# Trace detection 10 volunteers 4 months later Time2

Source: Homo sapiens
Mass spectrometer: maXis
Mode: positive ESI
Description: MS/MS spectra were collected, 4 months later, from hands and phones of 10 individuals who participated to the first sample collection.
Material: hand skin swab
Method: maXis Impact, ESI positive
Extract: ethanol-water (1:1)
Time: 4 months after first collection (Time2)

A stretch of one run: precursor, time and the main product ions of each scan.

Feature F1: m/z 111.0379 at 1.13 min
        MZ     I(rel)
   79.0169       0.33
   82.9971       0.34
   83.0497       0.30
   85.8792       0.10
   87.0006       0.65
   88.0204       1.00
   90.0604       0.31
   91.0073       0.37
   91.0281       0.37
   92.9542       0.20
   97.0118       0.28
  100.0104       0.11
  100.1258       0.19
  102.0349       0.37

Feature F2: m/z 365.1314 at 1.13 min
        MZ     I(rel)
  100.1139       0.24
  117.0984       0.27
  122.0449       0.23
  149.1059       0.23
  157.0814       0.29
  173.0137       0.27
  188.0716       0.24
  218.0364       0.27
  224.0936       0.26
  227.1338       0.25
  233.0787       0.29
  255.9586       0.31
  331.0588       0.32
  365.1343       1.00

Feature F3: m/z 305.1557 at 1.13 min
        MZ     I(rel)
   95.0595       0.34
  100.0780       0.39
  118.0458       0.38
  157.0614       0.37
  181.0930       0.48
  188.0934       0.38
  191.0559       0.46
  197.1417       0.34
  214.1483       0.34
  227.0804       0.39
  238.0941       0.39
  242.0411       0.36
  303.1143       0.29
  305.1566       1.00

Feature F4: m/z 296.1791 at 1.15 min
        MZ     I(rel)
  123.1179       0.24
  131.1028       0.22
  136.0736       0.23
  150.1208       0.26
  158.0881       0.26
  158.9927       0.28
  160.0182       0.24
  160.0585       0.25
  183.0977       1.00
  257.2459       0.55
  257.2537       0.47
  257.2755       0.25
  271.9886       0.23
  279.0813       0.20

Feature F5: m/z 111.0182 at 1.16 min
        MZ     I(rel)
   75.0089       0.16
   83.0840       0.38
   84.0428       0.46
   87.0033       0.50
   87.1231       0.15
   88.0229       1.00
   91.0259       0.61
   92.9464       0.45
   93.0155       0.17
   97.0294       0.40
   99.0116       0.48
  100.0132       0.54
  108.8682       0.14

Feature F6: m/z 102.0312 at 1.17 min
        MZ     I(rel)
   79.0173       0.50
   88.0224       1.00
   89.0207       0.17
   90.0150       0.05
   91.0262       0.20
   91.0869       0.06
   93.0117       0.12
   97.0282       0.21
   97.0862       0.04
   98.0259       0.19
  100.0330       0.35

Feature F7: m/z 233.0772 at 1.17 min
        MZ     I(rel)
  119.0207       0.57
  130.9980       0.51
  146.0473       0.39
  151.0723       0.40
  187.1037       0.40
  187.9677       0.43
  191.0280       0.43
  192.9556       0.40
  198.0368       0.46
  200.0894       0.37
  204.9894       0.46
  215.0548       0.43
  216.0346       0.39
  233.0743       1.00

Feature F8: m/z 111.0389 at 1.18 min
        MZ     I(rel)
   88.0237       0.99
   90.0112       0.64
   97.0274       0.62
   99.0136       1.00
  100.0103       0.58
  100.0242       0.55
  101.0319       0.62
  101.1180       0.19
  102.0347       0.46
  102.1312       0.13
  105.0297       0.59
  109.0219       0.54
  111.0426       0.53

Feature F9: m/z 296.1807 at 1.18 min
        MZ     I(rel)
  134.9962       0.30
  148.1231       0.32
  153.0564       0.33
  167.0501       0.31
  181.0881       0.54
  183.0985       1.00
  190.0362       0.29
  236.0958       0.31
  239.2376       0.34
  239.2869       0.35
  255.0231       0.32
  257.2432       0.37
  268.9610       0.39
  273.9155       0.28

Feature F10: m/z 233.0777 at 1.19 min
        MZ     I(rel)
  110.0676       0.23
  115.9575       0.20
  125.0200       0.20
  136.9713       0.21
  146.0425       0.21
  164.9704       0.23
  176.0504       0.21
  181.9509       0.21
  188.0223       0.22
  203.0393       0.20
  205.0379       0.43
  207.0176       0.22
  231.0497       0.21
  233.0793       1.00

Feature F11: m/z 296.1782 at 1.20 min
        MZ     I(rel)
  123.1135       0.26
  152.0510       0.22
  157.0812       0.29
  181.1866       0.22
  183.0981       1.00
  184.1010       0.26
  187.1718       0.25
  189.8689       0.25
  190.0033       0.25
  239.2425       0.22
  261.0172       0.26
  275.0365       0.34
  275.2577       0.30
  280.1197       0.25

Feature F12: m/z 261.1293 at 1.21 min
        MZ     I(rel)
   86.0988       0.13
  112.0686       0.15
  114.0911       0.14
  174.0334       0.15
  174.9904       0.24
  189.0771       0.15
  195.0846       0.15
  205.0350       0.14
  219.0607       0.14
  227.1246       0.16
  230.1348       0.18
  233.0463       0.14
  241.1870       0.14
  261.1320       1.00

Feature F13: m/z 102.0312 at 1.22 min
        MZ     I(rel)
   79.0162       0.97
   79.0488       0.26
   84.9576       0.23
   88.0212       1.00
   88.1122       0.06
   91.0251       0.20
   97.0281       0.71
  100.0295       0.45

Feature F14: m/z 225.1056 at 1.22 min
        MZ     I(rel)
   99.1186       0.40
  107.0484       0.39
  113.0537       0.38
  114.0451       0.38
  125.0600       0.39
  127.1452       0.39
  141.9620       1.00
  164.9740       0.47
  167.0603       0.45
  179.0683       0.46
  180.0898       0.47
  183.1002       0.40
  185.0073       0.66
  185.1379       0.47

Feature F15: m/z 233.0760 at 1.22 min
        MZ     I(rel)
   86.0914       0.21
   99.0770       0.19
  128.9446       0.18
  142.0819       0.21
  143.0848       0.18
  147.0350       0.17
  151.1492       0.22
  185.0106       0.18
  200.1372       0.19
  203.0251       0.17
  205.0378       0.16
  214.1393       0.17
  221.0292       0.18
  233.0788       1.00

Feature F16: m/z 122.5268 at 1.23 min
        MZ     I(rel)
   79.0180       0.41
   82.0225       0.60
   88.0225       1.00
   97.9904       0.32
   99.9724       0.30
  100.0313       0.36
  100.1018       0.25
  102.0145       0.19
  104.0083       0.35
  105.0011       0.33
  110.0279       0.50
  111.0402       0.55
  113.9622       0.46
  116.0710       0.46

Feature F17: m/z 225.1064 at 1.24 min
        MZ     I(rel)
   98.9642       0.33
  157.0863       0.25
  159.0631       0.30
  160.9715       0.24
  161.9641       0.45
  167.0051       0.25
  184.9857       0.35
  198.0621       0.23
  203.0239       0.35
  207.1396       0.26
  209.1163       0.25
  209.1497       0.33
  217.0999       0.24
  225.1097       1.00

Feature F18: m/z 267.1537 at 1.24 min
        MZ     I(rel)
  109.1051       0.51
  135.0009       0.45
  153.0541       0.45
  158.1182       0.50
  165.0626       0.49
  178.0712       0.50
  181.0635       0.56
  200.0980       0.46
  209.0821       0.57
  231.0862       0.64
  238.0633       0.51
  245.0570       0.50
  251.0880       0.46
  267.1564       1.00

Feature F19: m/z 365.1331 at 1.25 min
        MZ     I(rel)
  167.0708       0.36
  183.0928       0.52
  188.0686       0.36
  203.1246       0.39
  229.1419       0.42
  231.0779       0.39
  232.0766       0.38
  232.1190       0.38
  277.0670       0.38
  284.0374       0.43
  297.0396       0.35
  324.1641       0.37
  346.1649       0.42
  365.1360       1.00

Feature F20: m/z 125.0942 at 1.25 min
        MZ     I(rel)
   83.0224       0.50
   84.9338       0.51
   84.9583       1.00
   88.9551       0.55
   97.0608       0.34
  101.0120       0.41
  104.0043       0.32
  106.0029       0.30
  108.9493       0.34
  110.9716       0.25
  115.0314       0.52
  121.0334       0.41
  125.0958       0.40

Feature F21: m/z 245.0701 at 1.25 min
        MZ     I(rel)
  114.0856       0.57
  140.9952       0.56
  142.0275       0.70
  151.1151       0.71
  167.0682       0.72
  184.0889       0.56
  198.1349       0.73
  199.0605       0.56
  200.0445       1.00
  211.1300       0.64
  217.0645       0.61
  227.0019       0.56
  227.0858       0.56
  245.0734       0.58

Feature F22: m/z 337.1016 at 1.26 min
        MZ     I(rel)
  161.0069       0.55
  169.0472       0.61
  171.1367       0.69
  181.0908       0.65
  191.0367       0.76
  198.9764       0.65
  205.0896       1.00
  206.0910       0.68
  223.1383       0.56
  224.0847       0.60
  227.1189       0.54
  265.0037       0.55
  281.0634       0.57
  307.3390       0.58

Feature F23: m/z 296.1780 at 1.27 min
        MZ     I(rel)
   95.0828       0.39
  109.0969       0.70
  150.0332       0.39
  153.9912       0.43
  159.0833       0.37
  182.0631       0.40
  183.0979       1.00
  188.0662       0.36
  197.1390       0.44
  212.9268       0.43
  216.0895       0.40
  231.0560       0.48
  239.2317       0.56
  253.1517       0.39

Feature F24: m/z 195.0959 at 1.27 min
        MZ     I(rel)
   95.0828       0.45
  124.0539       0.49
  131.0005       0.45
  140.0775       0.48
  148.9552       0.43
  153.0197       0.55
  154.0579       0.53
  154.0875       0.48
  155.0476       0.44
  162.9725       0.55
  165.0780       0.56
  167.0168       0.47
  173.0426       1.00
  195.0920       0.71

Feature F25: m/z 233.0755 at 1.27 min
        MZ     I(rel)
  125.0869       0.68
  129.0555       0.91
  136.0042       0.71
  146.0426       0.88
  157.0814       0.74
  158.0707       0.75
  159.9882       0.71
  167.0425       0.88
  170.0656       0.71
  181.0689       0.74
  200.0925       0.91
  202.1019       1.00
  204.9897       0.79
  209.0651       0.96

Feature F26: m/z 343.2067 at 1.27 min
        MZ     I(rel)
  110.0322       0.44
  147.0642       0.42
  157.0840       0.47
  163.0801       0.50
  183.0980       1.00
  184.1025       0.46
  188.0880       0.43
  197.0775       0.49
  203.0339       0.50
  207.0006       0.39
  211.0086       0.39
  249.0801       0.40
  280.7132       0.60
  306.9901       0.43

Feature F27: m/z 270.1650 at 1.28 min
        MZ     I(rel)
  113.0591       0.42
  132.1007       0.36
  157.0842       1.00
  157.1163       0.39
  175.1460       0.35
  176.9840       0.44
  195.0126       0.37
  195.1738       0.39
  205.0980       0.47
  211.1003       0.45
  211.1995       0.47
  229.2186       0.55
  242.9865       0.37
  263.1408       0.44

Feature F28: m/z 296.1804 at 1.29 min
        MZ     I(rel)
  136.0715       0.15
  139.0508       0.20
  142.9541       0.17
  168.0962       0.23
  183.0400       0.17
  183.0974       1.00
  227.0199       0.17
  252.0951       0.17
  254.8899       0.18
  257.1286       0.16
  257.2462       0.16
  276.9909       0.17
  279.1980       0.18
  280.1200       0.15

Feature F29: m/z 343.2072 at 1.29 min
        MZ     I(rel)
  105.0319       0.22
  161.0675       0.19
  163.0794       0.21
  165.1342       0.19
  173.9995       0.18
  181.0751       0.21
  183.0994       1.00
  193.0719       0.27
  217.0795       0.18
  221.1450       0.20
  228.1248       0.25
  257.0328       0.19
  280.0001       0.18
  335.2073       0.18

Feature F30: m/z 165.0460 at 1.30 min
        MZ     I(rel)
   84.9577       0.95
   91.0111       0.84
  104.9625       0.67
  120.0778       0.77
  121.0816       0.69
  125.9766       0.72
  129.0568       0.87
  143.9956       0.93
  146.0547       1.00
  147.0642       0.97
  147.9828       0.72
  148.1039       0.77
  149.0184       0.75
  157.9882       0.97
